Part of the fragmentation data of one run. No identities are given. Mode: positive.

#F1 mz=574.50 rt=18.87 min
m/z (Th) | rel_int [%]
157.1214 | 100
215.1617 | 30
341.3050 | 42
550.6268 | 46
559.2976 | 36
559.4726 | 60
560.3094 | 38
560.4645 | 41
561.4813 | 35
564.4442 | 52
566.4395 | 43
567.2987 | 42
569.4445 | 32
571.3333 | 37

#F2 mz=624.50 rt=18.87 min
m/z (Th) | rel_int [%]
341.3074 | 9
355.0720 | 28
356.0688 | 11
603.4069 | 17
605.3652 | 10
610.1895 | 44
611.1910 | 22
612.1832 | 21
615.4423 | 15
616.1743 | 16
618.4509 | 9
619.3871 | 100
620.3885 | 42
621.3859 | 29

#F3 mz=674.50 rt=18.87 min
m/z (Th) | rel_int [%]
184.0752 | 75
227.2018 | 48
341.0143 | 59
429.0904 | 100
616.1841 | 48
653.3983 | 59
654.4344 | 90
657.3098 | 68
663.4111 | 48
663.4677 | 51
664.4619 | 100
665.4573 | 45
666.4313 | 68
671.3565 | 59

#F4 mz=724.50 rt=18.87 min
m/z (Th) | rel_int [%]
184.0746 | 100
227.2003 | 29
381.1084 | 32
701.3947 | 28
701.5646 | 86
702.5641 | 39
704.4688 | 34
708.5004 | 36
714.4608 | 34
717.4152 | 38
717.5605 | 82
718.5417 | 46
719.3999 | 77
720.4097 | 49

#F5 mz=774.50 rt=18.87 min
m/z (Th) | rel_int [%]
421.2367 | 34
437.2122 | 55
752.5438 | 30
753.4998 | 43
755.5018 | 45
757.5403 | 30
758.2222 | 73
759.2185 | 64
760.2366 | 29
761.2373 | 49
763.4188 | 100
764.4205 | 54
765.4326 | 28
769.5090 | 39

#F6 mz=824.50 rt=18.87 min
m/z (Th) | rel_int [%]
184.0759 | 34
227.2039 | 24
421.2321 | 88
437.2042 | 100
807.4526 | 88
808.4647 | 45
809.4364 | 25
811.4957 | 35
814.5571 | 30
815.5658 | 27
816.5546 | 33
817.3809 | 30
819.6329 | 19
822.5906 | 29

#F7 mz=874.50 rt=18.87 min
m/z (Th) | rel_int [%]
630.5283 | 16
678.3959 | 15
851.4845 | 100
852.4816 | 62
855.4998 | 27
857.5414 | 26
862.6263 | 53
863.6475 | 19
864.6201 | 22
865.5507 | 20
866.5358 | 28
868.4897 | 16
869.5103 | 23
872.4767 | 20

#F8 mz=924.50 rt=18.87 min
m/z (Th) | rel_int [%]
628.5461 | 73
694.3796 | 67
808.3032 | 55
901.5306 | 58
909.5784 | 56
914.5342 | 56
918.6022 | 65
919.6026 | 56
920.5686 | 62
920.8888 | 62
921.4028 | 100
922.0272 | 65
922.4959 | 65
922.6224 | 77

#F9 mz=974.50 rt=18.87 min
m/z (Th) | rel_int [%]
112.8952 | 57
546.3344 | 67
694.3578 | 57
696.3729 | 86
950.6004 | 88
956.1425 | 100
956.6069 | 67
957.5153 | 89
960.5056 | 78
962.1511 | 89
963.3614 | 100
966.6428 | 84
971.6548 | 56
972.0950 | 56

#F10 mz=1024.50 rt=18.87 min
m/z (Th) | rel_int [%]
739.5130 | 31
940.1229 | 35
960.1585 | 32
962.1958 | 63
1000.5371 | 57
1002.6068 | 50
1004.3205 | 68
1004.4936 | 100
1004.6465 | 58
1006.6219 | 76
1007.1727 | 36
1015.4362 | 65
1017.5863 | 36
1019.7223 | 29

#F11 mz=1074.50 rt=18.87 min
m/z (Th) | rel_int [%]
112.8948 | 86
1051.6490 | 87
1051.7109 | 62
1054.5222 | 50
1054.5859 | 57
1055.5524 | 50
1058.0912 | 100
1058.3622 | 62
1061.5623 | 63
1064.6013 | 50
1066.7681 | 50
1067.5615 | 50
1071.1730 | 50
1071.5797 | 50

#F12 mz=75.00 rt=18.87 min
m/z (Th) | rel_int [%]
51.0238 | 5
53.0027 | 8
53.0397 | 5
59.0503 | 100
65.0392 | 7
69.0462 | 21
70.0656 | 11
72.0820 | 5
73.0653 | 5

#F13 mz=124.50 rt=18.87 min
m/z (Th) | rel_int [%]
58.0648 | 50
59.0490 | 42
59.0727 | 13
65.0380 | 20
72.0810 | 27
73.0640 | 39
77.0390 | 20
91.0536 | 20
93.0634 | 16
108.0794 | 13
114.0899 | 15
118.0861 | 100
121.0286 | 19
122.0992 | 16

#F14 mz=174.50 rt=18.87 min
m/z (Th) | rel_int [%]
73.0648 | 23
102.0910 | 21
105.0338 | 26
135.0452 | 22
135.1038 | 16
149.0225 | 62
156.0775 | 14
158.0938 | 14
158.1541 | 100
159.1561 | 14
161.0944 | 23
162.1097 | 30
163.0386 | 16
165.0766 | 16

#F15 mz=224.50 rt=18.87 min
m/z (Th) | rel_int [%]
93.0690 | 15
119.0833 | 14
129.0677 | 18
145.0985 | 15
149.0216 | 81
159.0643 | 19
160.0826 | 12
177.1269 | 14
205.1581 | 100
206.1617 | 18
207.1716 | 17
219.1754 | 19
220.1817 | 36
222.1114 | 20

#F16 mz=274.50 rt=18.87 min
m/z (Th) | rel_int [%]
149.0230 | 100
150.0272 | 10
205.0859 | 5
256.2984 | 9

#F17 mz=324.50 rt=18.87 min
m/z (Th) | rel_int [%]
91.0536 | 20
105.0334 | 14
112.8969 | 14
147.0817 | 33
163.0766 | 100
240.2703 | 23
279.2356 | 15
301.1446 | 15
304.3035 | 54
305.3097 | 16
307.2480 | 16
313.2399 | 26
317.1179 | 19
317.2183 | 15

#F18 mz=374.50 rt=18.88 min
m/z (Th) | rel_int [%]
57.0711 | 7
101.0972 | 7
105.0336 | 14
149.0249 | 21
163.0768 | 100
164.0800 | 10
199.0735 | 44
299.1650 | 65
300.1683 | 11
343.1600 | 7
355.2849 | 14
364.2718 | 7
365.1391 | 20
367.2271 | 6

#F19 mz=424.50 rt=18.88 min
m/z (Th) | rel_int [%]
185.1155 | 18
241.0710 | 17
297.1279 | 17
299.1644 | 20
300.1657 | 18
389.2698 | 20
399.2495 | 60
400.2527 | 55
400.3423 | 100
401.3455 | 49
408.2935 | 20
411.2535 | 50
421.2336 | 73
422.2368 | 23

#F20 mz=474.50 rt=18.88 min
m/z (Th) | rel_int [%]
184.0737 | 46
195.0660 | 32
223.0597 | 26
241.0713 | 84
297.1353 | 70
341.0187 | 62
371.2101 | 100
429.0902 | 53
445.1258 | 62
445.2946 | 41
446.1231 | 30
457.2986 | 47
463.3438 | 39
467.2608 | 92

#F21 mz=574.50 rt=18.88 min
m/z (Th) | rel_int [%]
157.1228 | 100
215.1669 | 33
273.2064 | 24
535.2020 | 21
550.6425 | 25
553.3253 | 28
559.4738 | 36
561.3234 | 21
562.3218 | 22
563.3531 | 24
564.4306 | 27
566.4243 | 27
569.3107 | 24
569.4278 | 28

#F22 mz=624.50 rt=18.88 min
m/z (Th) | rel_int [%]
221.0842 | 10
355.0734 | 31
356.0755 | 10
600.4710 | 14
603.4152 | 11
610.1887 | 50
611.1902 | 28
612.1838 | 29
615.4399 | 12
616.1785 | 14
617.4497 | 11
619.3872 | 100
620.3874 | 34
621.3820 | 28

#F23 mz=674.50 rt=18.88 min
m/z (Th) | rel_int [%]
184.0704 | 84
227.2027 | 55
355.0663 | 47
429.0869 | 100
430.0892 | 53
651.3768 | 49
652.4047 | 70
654.4372 | 64
655.4234 | 67
660.4595 | 52
661.3955 | 49
663.3919 | 65
664.4559 | 64
665.4202 | 77

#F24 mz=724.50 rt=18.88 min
m/z (Th) | rel_int [%]
184.0717 | 100
227.2009 | 36
701.5602 | 82
702.5538 | 47
703.5494 | 34
706.4630 | 28
708.4835 | 86
712.5154 | 50
716.5162 | 43
717.5530 | 58
718.5413 | 54
719.3947 | 58
721.4155 | 39
722.5397 | 28

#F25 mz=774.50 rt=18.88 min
m/z (Th) | rel_int [%]
184.0752 | 25
437.2065 | 25
752.5028 | 29
753.4518 | 30
755.4577 | 26
758.2202 | 44
758.5390 | 47
759.2271 | 41
760.2345 | 25
761.2251 | 27
763.4333 | 100
764.4236 | 42
769.4836 | 24
770.5153 | 25

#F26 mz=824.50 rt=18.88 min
m/z (Th) | rel_int [%]
421.2374 | 74
437.2099 | 89
804.5349 | 32
807.4536 | 77
808.4573 | 43
809.4753 | 42
811.3135 | 32
811.5333 | 55
814.5919 | 34
815.4093 | 54
817.5117 | 31
818.4714 | 37
818.6265 | 37
819.4749 | 100

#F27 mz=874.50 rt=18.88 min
m/z (Th) | rel_int [%]
421.2343 | 25
588.4752 | 27
639.5029 | 32
850.5372 | 33
851.4774 | 100
852.4717 | 39
853.4896 | 69
854.4266 | 26
855.5007 | 47
859.4479 | 30
860.4955 | 48
862.6265 | 98
865.4855 | 38
872.3583 | 30

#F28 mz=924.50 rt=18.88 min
m/z (Th) | rel_int [%]
678.4058 | 50
692.3663 | 67
694.3682 | 46
696.3773 | 55
900.5543 | 64
902.5231 | 55
903.5092 | 55
904.5081 | 53
904.5556 | 53
906.2610 | 55
912.6201 | 53
920.3969 | 67
921.5099 | 58
922.0051 | 100

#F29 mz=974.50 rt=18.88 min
m/z (Th) | rel_int [%]
676.4122 | 81
898.1949 | 52
918.1691 | 79
954.5905 | 65
957.6016 | 54
958.1715 | 57
958.6261 | 59
960.1506 | 81
960.1954 | 59
962.1489 | 100
963.5463 | 76
964.6066 | 54
965.3085 | 54
965.5620 | 70

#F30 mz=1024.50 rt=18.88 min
m/z (Th) | rel_int [%]
708.3833 | 58
944.1726 | 59
946.1810 | 93
958.1663 | 82
960.1755 | 67
976.1357 | 60
1001.6169 | 58
1001.6566 | 81
1003.6331 | 61
1006.6162 | 92
1010.6157 | 77
1014.4149 | 100
1017.5479 | 62
1020.4871 | 85

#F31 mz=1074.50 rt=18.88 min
m/z (Th) | rel_int [%]
521.2160 | 30
1052.0315 | 100
1052.3613 | 29
1056.2600 | 50
1059.6149 | 29
1062.6116 | 36
1063.5786 | 29
1065.9933 | 36
1066.5651 | 29
1066.8326 | 29
1067.5035 | 29
1067.9122 | 29
1069.7867 | 29
1070.3186 | 44

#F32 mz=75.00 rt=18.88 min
m/z (Th) | rel_int [%]
53.0032 | 21
53.0389 | 7
58.0287 | 6
58.8653 | 4
59.0497 | 100
60.0517 | 7
60.0813 | 9
61.0284 | 5
61.0428 | 5
67.0570 | 11
69.0459 | 24
70.0653 | 13
72.0809 | 12
73.0634 | 8

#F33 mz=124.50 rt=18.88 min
m/z (Th) | rel_int [%]
58.0646 | 62
59.0492 | 45
59.0713 | 21
65.0374 | 26
72.0810 | 15
73.0645 | 17
77.0377 | 13
89.0578 | 12
91.0520 | 16
93.0563 | 12
114.0902 | 9
118.0862 | 100
121.0305 | 14
122.0966 | 12

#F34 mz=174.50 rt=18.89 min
m/z (Th) | rel_int [%]
73.0640 | 20
91.0529 | 23
93.0673 | 24
105.0331 | 23
105.0685 | 20
117.0643 | 18
121.0280 | 21
133.0625 | 20
135.0424 | 34
135.1066 | 30
149.0222 | 52
158.0988 | 27
158.1541 | 100
162.1067 | 22

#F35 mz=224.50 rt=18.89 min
m/z (Th) | rel_int [%]
57.0698 | 14
73.0630 | 19
91.0527 | 21
93.0691 | 16
145.1022 | 18
149.0225 | 100
159.0657 | 33
165.0552 | 14
205.1576 | 84
206.1619 | 18
217.1053 | 16
219.1759 | 21
220.1791 | 31
222.1136 | 20

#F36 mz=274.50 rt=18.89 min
m/z (Th) | rel_int [%]
149.0218 | 100
150.0247 | 16
205.0856 | 6
256.2995 | 10

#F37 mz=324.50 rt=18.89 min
m/z (Th) | rel_int [%]
91.0542 | 32
105.0339 | 22
112.8945 | 21
131.0760 | 12
147.0800 | 40
163.0767 | 100
240.2698 | 56
241.2730 | 15
277.2205 | 16
291.2529 | 12
304.3010 | 54
305.3035 | 28
307.2288 | 15
313.2360 | 22

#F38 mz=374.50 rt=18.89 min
m/z (Th) | rel_int [%]
101.0951 | 7
105.0344 | 11
149.0235 | 24
163.0750 | 100
164.0780 | 18
199.0725 | 43
299.1615 | 67
300.1645 | 12
343.1567 | 8
355.0715 | 8
355.2840 | 13
365.1348 | 26
369.2112 | 7
371.1043 | 8

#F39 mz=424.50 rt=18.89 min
m/z (Th) | rel_int [%]
85.0290 | 25
241.0733 | 23
299.1630 | 28
393.3102 | 24
399.2462 | 93
400.2576 | 66
400.3423 | 100
401.2610 | 22
401.3444 | 60
403.2315 | 31
408.2865 | 26
411.2611 | 29
417.1383 | 23
421.2312 | 95

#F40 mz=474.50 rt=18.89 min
m/z (Th) | rel_int [%]
184.0733 | 55
241.0701 | 95
295.1144 | 36
297.1359 | 100
341.0191 | 96
369.1947 | 34
371.2081 | 99
429.0904 | 52
445.1245 | 75
445.2859 | 64
446.1253 | 40
457.3073 | 43
465.2504 | 35
467.2648 | 62

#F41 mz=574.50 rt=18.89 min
m/z (Th) | rel_int [%]
157.1232 | 100
215.1640 | 32
273.2059 | 27
512.4157 | 27
550.6271 | 40
557.4526 | 30
559.4772 | 82
560.4771 | 38
561.3207 | 30
563.3539 | 34
564.4403 | 36
565.3102 | 28
569.4217 | 50
570.3094 | 27

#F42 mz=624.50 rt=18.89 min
m/z (Th) | rel_int [%]
221.0816 | 9
355.0697 | 26
356.0655 | 9
600.4452 | 8
603.4055 | 20
610.1856 | 36
611.1788 | 28
612.1794 | 20
615.4277 | 11
616.1802 | 9
617.4441 | 11
619.3837 | 100
620.3842 | 40
621.3798 | 25

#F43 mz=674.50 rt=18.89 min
m/z (Th) | rel_int [%]
184.0732 | 76
227.1998 | 71
341.0158 | 64
429.0886 | 91
650.4166 | 57
651.3862 | 77
654.4478 | 100
655.3619 | 49
655.4387 | 78
657.3541 | 51
659.4244 | 57
663.4040 | 53
665.4539 | 59
672.4466 | 61

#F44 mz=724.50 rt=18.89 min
m/z (Th) | rel_int [%]
184.0734 | 66
691.3260 | 22
701.5544 | 66
702.5572 | 28
705.5221 | 23
706.5178 | 23
708.4846 | 52
710.4432 | 26
716.4935 | 45
717.3724 | 22
717.5549 | 48
718.5375 | 47
719.3950 | 100
721.4893 | 25

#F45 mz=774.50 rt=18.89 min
m/z (Th) | rel_int [%]
184.0707 | 19
421.2347 | 19
437.2021 | 26
751.6099 | 22
752.5100 | 31
753.5313 | 22
756.4021 | 19
758.2282 | 48
759.2284 | 38
760.2038 | 22
761.3544 | 21
762.2074 | 20
763.4193 | 100
764.4458 | 45

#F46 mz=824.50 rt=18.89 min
m/z (Th) | rel_int [%]
184.0758 | 33
421.2388 | 60
437.2148 | 53
801.5782 | 44
803.5203 | 42
804.5106 | 36
805.4144 | 32
806.4932 | 31
807.4576 | 100
808.4636 | 85
809.4771 | 37
810.5293 | 34
817.5086 | 44
819.6607 | 29

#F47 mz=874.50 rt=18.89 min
m/z (Th) | rel_int [%]
676.3980 | 30
851.4702 | 85
852.4974 | 34
853.4690 | 34
856.5201 | 38
858.5248 | 30
862.4921 | 35
862.6098 | 100
863.6003 | 41
865.5432 | 40
866.5420 | 40
868.4678 | 35
869.5978 | 41
870.5522 | 31

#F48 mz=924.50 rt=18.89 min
m/z (Th) | rel_int [%]
627.5425 | 83
676.4035 | 65
752.3375 | 63
794.3373 | 58
826.2471 | 69
866.2647 | 55
884.2255 | 65
901.5249 | 62
906.2416 | 68
912.2616 | 56
915.7481 | 56
919.5127 | 100
920.5299 | 79
922.4246 | 56

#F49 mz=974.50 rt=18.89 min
m/z (Th) | rel_int [%]
694.3807 | 100
900.2059 | 80
904.1863 | 75
951.4926 | 69
953.4975 | 86
954.5114 | 69
958.1536 | 82
959.5616 | 60
961.5119 | 61
962.1306 | 86
968.5281 | 83
971.5132 | 66
972.0504 | 66
972.3586 | 66

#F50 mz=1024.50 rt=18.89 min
m/z (Th) | rel_int [%]
940.1829 | 36
995.5313 | 37
1003.8538 | 50
1006.1008 | 97
1007.6254 | 57
1011.0616 | 37
1013.6857 | 37
1014.4232 | 37
1015.4037 | 41
1015.5797 | 34
1017.5529 | 69
1018.6398 | 100
1019.7150 | 38
1022.8473 | 63

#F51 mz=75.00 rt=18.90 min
m/z (Th) | rel_int [%]
51.0245 | 4
53.0030 | 16
53.0397 | 8
59.0491 | 100
60.0484 | 8
61.0285 | 14
65.0398 | 4
69.0434 | 35
72.0801 | 9

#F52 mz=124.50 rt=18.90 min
m/z (Th) | rel_int [%]
55.0550 | 11
58.0661 | 41
59.0500 | 33
59.0724 | 14
65.0387 | 25
72.0815 | 26
73.0667 | 22
91.0547 | 14
100.0760 | 11
108.0803 | 15
117.1410 | 13
118.0863 | 100
121.0286 | 19
122.0977 | 11

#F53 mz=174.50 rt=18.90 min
m/z (Th) | rel_int [%]
59.0485 | 14
73.0637 | 22
112.8923 | 16
130.0667 | 16
135.0409 | 45
135.1051 | 16
149.0216 | 66
158.0946 | 15
158.1521 | 100
162.1120 | 16
163.0383 | 17
163.1219 | 23
170.0967 | 17
171.1515 | 15

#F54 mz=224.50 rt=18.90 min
m/z (Th) | rel_int [%]
77.0369 | 15
141.0031 | 19
149.0232 | 85
155.0738 | 17
159.0664 | 17
161.0971 | 20
177.0546 | 17
205.1599 | 100
206.1635 | 20
207.1729 | 19
208.1536 | 17
217.1057 | 22
220.1813 | 34
221.1763 | 16

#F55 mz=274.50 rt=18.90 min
m/z (Th) | rel_int [%]
121.0300 | 4
149.0238 | 100
150.0269 | 11
205.0873 | 6
256.2996 | 9
270.2990 | 7

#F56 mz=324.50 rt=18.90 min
m/z (Th) | rel_int [%]
91.0531 | 62
105.0312 | 24
112.8948 | 21
147.0802 | 54
163.0753 | 100
212.2390 | 16
240.2690 | 97
241.2702 | 17
301.1458 | 19
304.2990 | 72
305.3029 | 20
313.2361 | 22
314.3412 | 16
317.1168 | 25

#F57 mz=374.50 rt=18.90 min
m/z (Th) | rel_int [%]
57.0700 | 8
105.0350 | 15
149.0222 | 26
163.0752 | 100
164.0780 | 15
199.0728 | 41
299.1615 | 70
300.1629 | 9
343.1559 | 7
351.1917 | 11
355.0800 | 9
355.2834 | 15
365.1329 | 30
367.2243 | 7

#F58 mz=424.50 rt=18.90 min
m/z (Th) | rel_int [%]
149.0220 | 19
377.3053 | 19
389.2723 | 18
399.2454 | 60
400.2562 | 44
400.3399 | 100
401.3405 | 38
403.2322 | 19
407.2785 | 19
408.2847 | 19
411.2500 | 42
413.2727 | 19
414.3554 | 19
421.2261 | 77

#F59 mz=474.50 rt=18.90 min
m/z (Th) | rel_int [%]
184.0728 | 55
241.0702 | 62
297.1362 | 88
341.0157 | 95
371.2068 | 95
429.0916 | 47
445.1220 | 86
445.2840 | 63
446.1217 | 43
457.3024 | 61
461.3234 | 44
463.3414 | 62
465.2546 | 40
467.2634 | 100

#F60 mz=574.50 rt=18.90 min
m/z (Th) | rel_int [%]
157.1207 | 100
215.1622 | 38
550.6249 | 45
559.4673 | 71
560.2947 | 34
560.4656 | 33
561.3104 | 66
562.3270 | 34
563.3358 | 39
564.4322 | 60
565.3441 | 42
567.2942 | 36
568.3315 | 33
569.4224 | 43

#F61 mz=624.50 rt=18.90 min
m/z (Th) | rel_int [%]
221.0838 | 12
355.0697 | 35
356.0717 | 13
357.0705 | 10
600.4577 | 11
603.4028 | 18
610.1837 | 48
611.1866 | 24
612.1797 | 22
615.4442 | 13
616.1770 | 17
619.3823 | 100
620.3876 | 48
621.3839 | 25

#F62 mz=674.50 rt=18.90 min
m/z (Th) | rel_int [%]
184.0747 | 100
227.2038 | 60
341.0214 | 39
355.0720 | 53
429.0925 | 65
654.4387 | 68
655.3696 | 42
657.4236 | 38
658.4367 | 54
659.3886 | 49
662.4255 | 63
663.3500 | 49
664.4592 | 76
665.4287 | 62

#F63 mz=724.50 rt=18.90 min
m/z (Th) | rel_int [%]
184.0754 | 100
227.2032 | 31
700.4789 | 29
701.5594 | 72
702.5500 | 30
703.4686 | 32
704.4455 | 28
708.4807 | 47
711.4879 | 32
717.5460 | 69
718.5500 | 39
719.3992 | 92
720.4142 | 43
721.4221 | 29

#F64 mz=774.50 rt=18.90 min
m/z (Th) | rel_int [%]
437.2104 | 55
756.5161 | 47
757.4908 | 38
758.2274 | 100
759.2255 | 94
760.2195 | 57
760.4829 | 39
761.2235 | 42
763.4321 | 83
765.4295 | 42
767.4422 | 35
768.3879 | 37
769.5068 | 36
770.4849 | 53

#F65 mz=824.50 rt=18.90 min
m/z (Th) | rel_int [%]
421.2343 | 34
437.2081 | 34
803.4700 | 29
804.5490 | 46
807.4460 | 100
808.4620 | 53
811.4902 | 44
812.5204 | 25
813.5680 | 27
815.6784 | 28
816.5663 | 46
817.4501 | 28
819.4427 | 40
820.5333 | 50

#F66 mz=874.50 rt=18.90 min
m/z (Th) | rel_int [%]
851.4763 | 49
852.4907 | 53
853.4731 | 61
855.5201 | 100
857.5112 | 54
858.5142 | 76
861.4672 | 27
862.4890 | 30
862.5886 | 45
863.6296 | 54
864.5452 | 29
865.5110 | 31
868.5283 | 47
872.5140 | 35

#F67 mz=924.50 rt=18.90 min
m/z (Th) | rel_int [%]
627.5332 | 81
680.3957 | 53
692.3783 | 56
694.3674 | 53
810.2888 | 55
826.2751 | 53
884.2203 | 50
905.4990 | 51
907.5195 | 51
911.5634 | 66
920.5632 | 51
921.4938 | 59
922.0384 | 74
922.6186 | 100

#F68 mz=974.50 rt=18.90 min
m/z (Th) | rel_int [%]
680.3809 | 45
824.2886 | 38
898.1772 | 47
906.2136 | 71
958.2022 | 100
958.5714 | 40
961.4331 | 41
962.1219 | 51
963.4465 | 59
963.8693 | 41
964.1411 | 38
964.5840 | 38
970.6111 | 38
972.1366 | 43

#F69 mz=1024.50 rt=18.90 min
m/z (Th) | rel_int [%]
616.1812 | 50
946.1898 | 48
960.1843 | 91
962.1339 | 70
1001.6431 | 75
1001.9441 | 64
1005.5724 | 71
1009.5847 | 72
1010.0245 | 100
1010.9915 | 47
1012.8900 | 50
1014.7817 | 87
1016.3177 | 50
1022.5944 | 72

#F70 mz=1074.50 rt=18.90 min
m/z (Th) | rel_int [%]
954.1679 | 51
960.1395 | 46
1040.6699 | 38
1050.6735 | 39
1051.6127 | 53
1052.6649 | 100
1054.2582 | 49
1055.6617 | 39
1056.6898 | 48
1057.5345 | 61
1058.5867 | 53
1065.5942 | 44
1067.6322 | 51
1069.6127 | 39

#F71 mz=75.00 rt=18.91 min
m/z (Th) | rel_int [%]
53.0026 | 19
53.0378 | 6
58.0290 | 6
58.0655 | 5
59.0501 | 100
60.0528 | 10
60.0817 | 5
61.0307 | 8
61.0410 | 8
69.0452 | 26
70.0665 | 4
72.0830 | 4
73.0664 | 6

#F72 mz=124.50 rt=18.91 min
m/z (Th) | rel_int [%]
58.0642 | 64
59.0476 | 35
59.0700 | 17
65.0374 | 23
70.0650 | 11
72.0798 | 15
73.0635 | 28
77.0385 | 10
91.0532 | 14
108.0809 | 12
117.0704 | 14
118.0850 | 100
121.0276 | 16
122.0928 | 16

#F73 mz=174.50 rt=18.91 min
m/z (Th) | rel_int [%]
73.0653 | 24
77.0389 | 12
105.0341 | 14
105.0697 | 13
117.0634 | 12
133.0695 | 13
135.0446 | 28
135.1019 | 21
149.0225 | 53
158.0974 | 15
158.1540 | 100
162.1140 | 24
163.0393 | 16
171.1439 | 15

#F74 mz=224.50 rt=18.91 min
m/z (Th) | rel_int [%]
91.0541 | 13
112.8949 | 13
121.0661 | 14
129.0670 | 17
140.9990 | 14
149.0220 | 67
159.0676 | 29
165.0546 | 15
205.1582 | 100
206.1613 | 25
211.1130 | 19
217.1097 | 25
219.1743 | 20
220.1820 | 39

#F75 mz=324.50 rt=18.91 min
m/z (Th) | rel_int [%]
58.0652 | 31
91.0535 | 90
95.0843 | 14
105.0323 | 23
112.8947 | 22
131.0736 | 13
147.0799 | 36
163.0748 | 71
239.1630 | 13
240.2673 | 100
241.2695 | 16
304.3011 | 26
309.2392 | 13
313.2359 | 25

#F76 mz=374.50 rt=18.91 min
m/z (Th) | rel_int [%]
57.0694 | 9
105.0328 | 16
147.0708 | 10
149.0219 | 33
163.0738 | 100
164.0770 | 12
199.0731 | 37
299.1611 | 66
351.1916 | 13
355.0758 | 16
355.2845 | 20
365.1362 | 31
367.2230 | 11
369.2305 | 11

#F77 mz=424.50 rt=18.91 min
m/z (Th) | rel_int [%]
227.1953 | 25
341.0190 | 21
389.2647 | 42
399.2486 | 49
400.2558 | 58
400.3407 | 100
401.3424 | 63
403.2340 | 24
407.2831 | 21
408.2893 | 33
409.2894 | 25
411.2478 | 57
413.2393 | 25
421.2341 | 83

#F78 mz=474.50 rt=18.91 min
m/z (Th) | rel_int [%]
147.0647 | 43
184.0740 | 70
195.0654 | 37
223.0602 | 50
241.0728 | 77
297.1321 | 60
341.0191 | 88
342.0195 | 41
369.1959 | 36
371.2077 | 100
429.0914 | 62
445.1213 | 81
465.2565 | 47
467.2671 | 87

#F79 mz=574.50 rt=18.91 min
m/z (Th) | rel_int [%]
157.1211 | 100
215.1624 | 47
550.6301 | 43
557.4562 | 45
559.4700 | 61
560.3049 | 36
561.3145 | 57
561.4905 | 34
562.3264 | 35
563.3265 | 44
565.3267 | 35
567.3448 | 35
568.3662 | 38
569.4267 | 38

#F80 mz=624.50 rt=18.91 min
m/z (Th) | rel_int [%]
355.0704 | 27
356.0694 | 11
600.4612 | 13
603.4131 | 14
608.3871 | 9
610.1916 | 49
611.1825 | 34
612.1870 | 19
615.4423 | 17
616.1856 | 11
616.4425 | 8
619.3835 | 100
620.3860 | 56
621.3860 | 25

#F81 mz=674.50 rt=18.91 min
m/z (Th) | rel_int [%]
184.0723 | 87
227.2024 | 49
341.0176 | 50
429.0852 | 62
430.0823 | 40
651.4109 | 40
652.4074 | 66
654.4403 | 100
659.4263 | 54
663.4280 | 38
664.4604 | 94
665.4546 | 60
666.4320 | 44
672.4615 | 45

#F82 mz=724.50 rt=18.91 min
m/z (Th) | rel_int [%]
184.0741 | 100
227.2032 | 30
701.5676 | 79
702.5534 | 50
703.4122 | 25
705.1498 | 24
708.4883 | 67
715.4006 | 35
716.5176 | 39
717.5562 | 56
718.5425 | 43
719.4090 | 77
721.3729 | 29
722.4617 | 29

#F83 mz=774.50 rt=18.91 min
m/z (Th) | rel_int [%]
751.6081 | 22
752.4264 | 21
752.5170 | 30
758.2260 | 33
759.2065 | 30
760.2186 | 36
760.5461 | 23
761.2194 | 23
762.3709 | 26
763.4149 | 100
764.4304 | 44
766.4739 | 30
767.5280 | 21
771.4091 | 22

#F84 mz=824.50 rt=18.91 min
m/z (Th) | rel_int [%]
184.0736 | 37
437.2058 | 42
800.5701 | 34
801.5741 | 47
802.5869 | 36
804.5181 | 39
807.4374 | 100
808.4611 | 89
809.4496 | 49
810.3842 | 37
810.5096 | 45
815.6722 | 31
817.5960 | 63
821.6112 | 33

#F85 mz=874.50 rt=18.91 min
m/z (Th) | rel_int [%]
600.4742 | 39
718.3978 | 34
851.4875 | 100
852.4830 | 80
853.4797 | 31
854.5089 | 42
855.5036 | 46
856.5142 | 39
859.4589 | 42
862.6053 | 91
867.5298 | 43
868.6141 | 31
871.3649 | 28
872.5434 | 44

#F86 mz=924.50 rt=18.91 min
m/z (Th) | rel_int [%]
627.5335 | 49
662.4302 | 53
674.4124 | 62
692.3907 | 100
824.2623 | 79
900.5865 | 48
903.6566 | 56
905.4954 | 53
907.2000 | 54
909.3922 | 64
909.5225 | 61
912.4951 | 53
914.5525 | 53
915.7829 | 48

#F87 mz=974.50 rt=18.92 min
m/z (Th) | rel_int [%]
558.4885 | 49
694.4010 | 46
696.3838 | 45
850.3107 | 56
864.2203 | 44
951.4090 | 86
952.2538 | 60
952.4998 | 86
959.5272 | 100
961.5301 | 67
965.6464 | 73
967.0293 | 94
967.5476 | 47
970.6250 | 47

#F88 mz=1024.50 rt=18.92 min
m/z (Th) | rel_int [%]
710.3655 | 88
940.1835 | 80
944.1889 | 48
960.1365 | 73
1004.6376 | 63
1008.1321 | 83
1009.5005 | 88
1009.6662 | 100
1010.8641 | 92
1011.5834 | 50
1017.5650 | 50
1018.2327 | 50
1019.1168 | 51
1021.5491 | 46

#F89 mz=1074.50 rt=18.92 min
m/z (Th) | rel_int [%]
940.1797 | 40
976.1471 | 82
1055.5891 | 43
1059.6556 | 64
1060.6331 | 50
1061.4933 | 43
1062.2803 | 54
1066.5857 | 36
1066.6885 | 50
1068.6786 | 64
1070.9882 | 50
1071.6167 | 50
1072.3843 | 100
1074.4941 | 36

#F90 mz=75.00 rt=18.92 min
m/z (Th) | rel_int [%]
53.0046 | 7
53.0401 | 6
58.0303 | 4
59.0499 | 100
60.0529 | 8
69.0448 | 15

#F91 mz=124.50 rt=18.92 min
m/z (Th) | rel_int [%]
58.0641 | 73
59.0481 | 50
59.0717 | 25
65.0374 | 32
72.0783 | 16
73.0638 | 29
77.0383 | 14
91.0523 | 15
108.0790 | 15
114.0912 | 14
115.0563 | 25
118.0853 | 100
119.0870 | 18
122.0969 | 31

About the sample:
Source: Homo sapiens
Mass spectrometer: TripleTOF 5600+
Clinical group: NASH with hepatocellular carcinoma
Material: serum
Method: SWATH positive mode
Study: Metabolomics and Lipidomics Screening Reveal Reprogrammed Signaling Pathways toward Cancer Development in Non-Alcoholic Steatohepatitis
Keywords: NASH, HCC, Cancer, Metabolomics
Repository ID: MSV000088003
